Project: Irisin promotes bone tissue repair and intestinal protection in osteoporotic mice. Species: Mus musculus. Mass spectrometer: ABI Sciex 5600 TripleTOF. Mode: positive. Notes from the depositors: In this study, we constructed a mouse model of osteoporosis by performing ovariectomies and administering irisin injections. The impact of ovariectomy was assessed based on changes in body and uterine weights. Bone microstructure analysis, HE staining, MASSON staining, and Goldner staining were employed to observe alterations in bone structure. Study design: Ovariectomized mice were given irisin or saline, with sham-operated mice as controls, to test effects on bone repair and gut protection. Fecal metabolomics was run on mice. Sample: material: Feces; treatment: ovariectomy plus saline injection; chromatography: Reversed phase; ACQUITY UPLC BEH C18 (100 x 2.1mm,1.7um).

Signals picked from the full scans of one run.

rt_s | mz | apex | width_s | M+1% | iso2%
745 | 431.3890 | 1.2e6 | 14 | 35 | -
746 | 87.0923 | 4.7e6 | 3 | - | -
746 | 373.3680 | 1.1e6 | 11 | - | -
747 | 99.0559 | 2.6e6 | 3 | - | -
747 | 76.0400 | 1.7e6 | 3 | - | -
747 | 115.0505 | 1.4e6 | 5 | - | -
747 | 81.0454 | 1.2e6 | 5 | - | -
747 | 611.5491 | 9.4e5 | 20 | - | -
748 | 570.5460 | 5.1e6 | 25 | 42 | 7
748 | 100.1159 | 3.6e6 | 8 | - | -
748 | 592.5278 | 1.6e6 | 38 | 42 | -
748 | 685.4362 | 7.9e5 | 23 | 43 | -
748 | 154.1592 | 7.1e5 | 167 | - | -
749 | 111.0921 | 7.2e6 | 15 | - | -
749 | 87.0923 | 5.6e6 | 5 | - | -
749 | 85.0847 | 4.2e6 | 3 | - | -
749 | 522.5977 | 1.5e6 | 25 | - | -
749 | 158.1906 | 9.3e5 | 165 | - | -
749 | 123.0808 | 9.0e5 | 7 | - | -
751 | 128.1388 | 1.5e6 | 12 | - | -
752 | 100.1081 | 1.5e6 | 11 | - | -
754 | 87.0923 | 5.2e6 | 3 | - | -
754 | 113.0713 | 4.3e6 | 4 | - | -
754 | 142.1649 | 8.8e5 | 12 | - | -
754 | 112.0874 | 8.5e5 | 6 | - | -
754 | 110.0716 | 1.4e6 | 6 | - | -
754 | 663.4539 | 9.8e5 | 22 | - | -
754 | 126.1029 | 7.3e5 | 4 | - | -
755 | 156.1749 | 6.8e6 | 166 | - | -
756 | 128.1390 | 1.6e6 | 11 | - | -
756 | 686.5939 | 9.1e5 | 9 | 50 | -
757 | 76.0400 | 3.0e6 | 6 | - | -
757 | 115.0505 | 2.4e6 | 5 | - | -
757 | 156.0769 | 8.8e5 | 4 | - | -
757 | 589.5674 | 8.1e5 | 15 | - | -
757 | 85.0766 | 6.3e6 | 188 | - | -
757 | 113.0713 | 6.1e6 | 3 | - | -
757 | 123.0794 | 5.7e6 | 3 | - | -
757 | 140.0820 | 5.7e6 | 4 | - | -
757 | 101.0349 | 5.0e6 | 5 | - | -
